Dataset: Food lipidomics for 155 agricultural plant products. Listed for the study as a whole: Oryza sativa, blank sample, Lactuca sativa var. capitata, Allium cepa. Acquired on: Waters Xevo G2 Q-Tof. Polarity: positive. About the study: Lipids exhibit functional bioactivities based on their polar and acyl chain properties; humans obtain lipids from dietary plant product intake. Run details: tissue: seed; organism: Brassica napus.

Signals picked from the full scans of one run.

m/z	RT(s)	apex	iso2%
1022.897	703	1.9e3	-
449.340	703	6.7e2	-
822.742	703	3.6e2	-
1032.962	705	1.6e3	-
1017.102	705	8.8e2	-
1017.768	705	8.4e2	-
1102.032	705	8.3e2	-
1061.009	705	8.0e2	-
1044.291	705	5.0e2	-
1118.005	705	4.3e2	-
1061.987	705	4.1e2	-
111.095	705	3.3e2	-
251.183	707	1.6e3	-
1030.974	707	1.5e3	-
1133.030	707	1.2e3	-
1038.872	707	7.8e2	-
1134.052	707	6.3e2	-
207.161	707	5.3e2	-
1104.999	707	3.8e2	-
1054.970	708	1.4e3	-
1005.929	708	1.0e3	-
850.782	708	4.7e2	-
1056.961	709	1.9e3	-
228.192	709	1.1e3	-
1010.879	709	5.5e2	-
371.319	709	5.2e2	-
309.227	709	4.9e2	-
338.342	709	4.8e2	-
195.120	709	4.6e2	-
1073.952	710	7.6e2	-
1110.986	710	5.4e2	-
450.348	710	4.3e2	-
824.767	710	3.9e2	-
782.710	710	3.5e2	-
1015.956	711	7.4e2	-
400.346	711	5.9e2	-
477.361	713	4.6e2	-
413.259	713	3.2e2	-
1110.014	714	1.1e3	-
279.153	714	9.4e2	-
237.168	714	6.2e2	-
1010.902	714	4.0e2	-
1042.647	714	3.9e2	-
782.732	714	3.8e2	-
1186.852	715	9.3e2	-
1043.718	715	7.9e2	-
1114.020	715	7.1e2	-
167.029	715	4.8e2	-
1065.926	715	3.4e2	-
151.097	715	9.3e2	-
1159.066	715	7.5e2	-
1042.668	715	3.7e2	-
293.172	715	3.7e2	-
1097.016	715	3.3e2	-
1030.945	716	9.4e2	-
1015.937	716	7.0e2	-
114.086	716	6.3e2	-
433.327	716	4.9e2	-
157.132	716	3.8e2	-
1059.991	716	3.6e2	-
327.076	716	3.5e2	-
1043.817	716	9.7e2	-
444.407	716	7.9e2	-
393.297	716	4.4e2	-
1044.227	716	3.6e2	-
1018.948	717	1.6e3	-
1087.015	717	1.1e3	-
371.314	717	8.7e2	-
823.752	717	3.4e2	-
1196.143	718	1.2e3	-
1174.061	718	6.1e2	-
1113.025	718	5.8e2	-
796.736	718	4.4e2	-
251.186	718	1.9e3	-
1046.988	718	1.7e3	-
1173.077	718	6.1e2	-
1043.191	718	4.0e2	-
315.251	718	3.8e2	-
1195.125	719	9.9e2	-
1059.023	719	9.0e2	-
117.091	719	4.2e2	-
327.009	719	3.8e2	-
1101.011	719	3.6e2	-
477.366	720	8.8e2	-
1033.962	720	7.3e2	-
428.380	720	7.3e2	-
209.082	720	5.6e2	-
1043.839	720	5.4e2	-
338.340	720	5.2e2	-
1116.989	720	4.2e2	-
1196.096	720	4.1e2	-
228.195	720	1.5e3	-
1071.006	720	1.1e3	-
328.266	720	5.8e2	-
822.742	720	4.5e2	-
1010.922	721	5.8e2	-
428.388	721	4.8e2	-
267.142	721	4.4e2	-
418.237	722	4.2e2	-
519.291	722	3.8e2	-
810.747	722	3.5e2	-
130.048	722	3.2e2	-
155.108	722	5.8e2	-
372.308	722	4.4e2	-
1098.029	722	4.1e2	-
416.375	722	3.7e2	-
1058.992	723	9.3e2	-
1010.895	723	6.3e2	-
1035.929	723	4.1e2	-
167.034	723	4.1e2	-
401.218	723	4.1e2	-
139.117	723	3.4e2	-
1073.004	724	8.6e2	-
444.405	724	7.5e2	-
139.047	724	7.0e2	-
275.167	724	4.9e2	-
198.158	724	4.1e2	-
139.043	724	8.3e2	-
131.032	724	6.4e2	-
416.367	724	3.7e2	-
504.323	724	3.7e2	-
428.369	724	6.7e2	-
400.342	724	3.7e2	-
1095.011	725	1.2e3	-
450.354	725	6.6e2	-
1073.993	725	6.4e2	-
413.261	725	5.9e2	-
1036.895	725	5.9e2	-
393.289	725	4.7e2	-
163.129	725	3.3e2	-
1014.915	725	9.9e2	-
1096.000	725	5.6e2	-
795.725	725	4.9e2	-
447.334	725	3.6e2	-
371.310	725	9.8e2	-
485.434	725	6.3e2	-
1004.958	725	5.9e2	-
418.245	725	5.4e2	-
393.298	725	4.0e2	-
102.092	726	6.4e2	-
850.789	726	4.5e2	-
117.090	726	3.9e2	-
252.187	726	3.4e2	-
1035.931	726	7.5e2	-
230.251	726	3.9e2	-
477.371	726	6.3e2	-
1051.896	726	4.6e2	-
1095.978	726	4.1e2	-
125.105	726	3.9e2	-
517.305	726	3.8e2	-
806.713	726	3.4e2	-
427.376	726	1.7e3	-
157.132	726	7.7e2	-
413.267	726	6.3e2	-
207.154	726	5.9e2	-
183.102	726	3.5e2	-
1083.977	727	6.3e2	-
157.093	727	5.0e2	-
158.154	727	4.8e2	-
171.132	727	4.6e2	-
327.076	727	4.2e2	-
1074.024	727	4.0e2	-
1011.909	727	3.8e2	-
1045.990	727	7.9e2	-
127.111	727	4.7e2	-
794.707	727	4.6e2	-
166.959	727	4.5e2	-
1014.934	727	1.1e3	-
428.379	727	7.2e2	-
226.180	727	4.8e2	-
228.193	727	1.4e3	-
1036.921	727	5.0e2	-
1017.953	727	4.2e2	-
444.395	728	6.3e2	-
837.763	728	5.8e2	-
1110.018	728	5.6e2	-
167.032	728	5.6e2	-
156.113	728	5.1e2	-
328.263	728	4.5e2	-
198.161	728	4.3e2	-
1096.009	728	4.0e2	-
182.187	728	3.7e2	-
251.184	728	1.7e3	-
338.341	728	1.0e3	-
1012.916	728	9.2e2	-
477.360	728	6.8e2	-
400.349	728	6.0e2	-
190.960	728	1.2e3	-
1033.967	728	6.4e2	-
1094.985	728	6.4e2	-
413.273	728	6.1e2	-
235.155	728	4.7e2	-
808.747	728	3.5e2	-
519.286	728	3.3e2	-
190.957	728	1.6e3	-
449.338	728	9.0e2	-
1084.010	728	8.6e2	-
1033.994	728	7.2e2	-
193.141	728	7.1e2	-
433.327	728	6.8e2	-
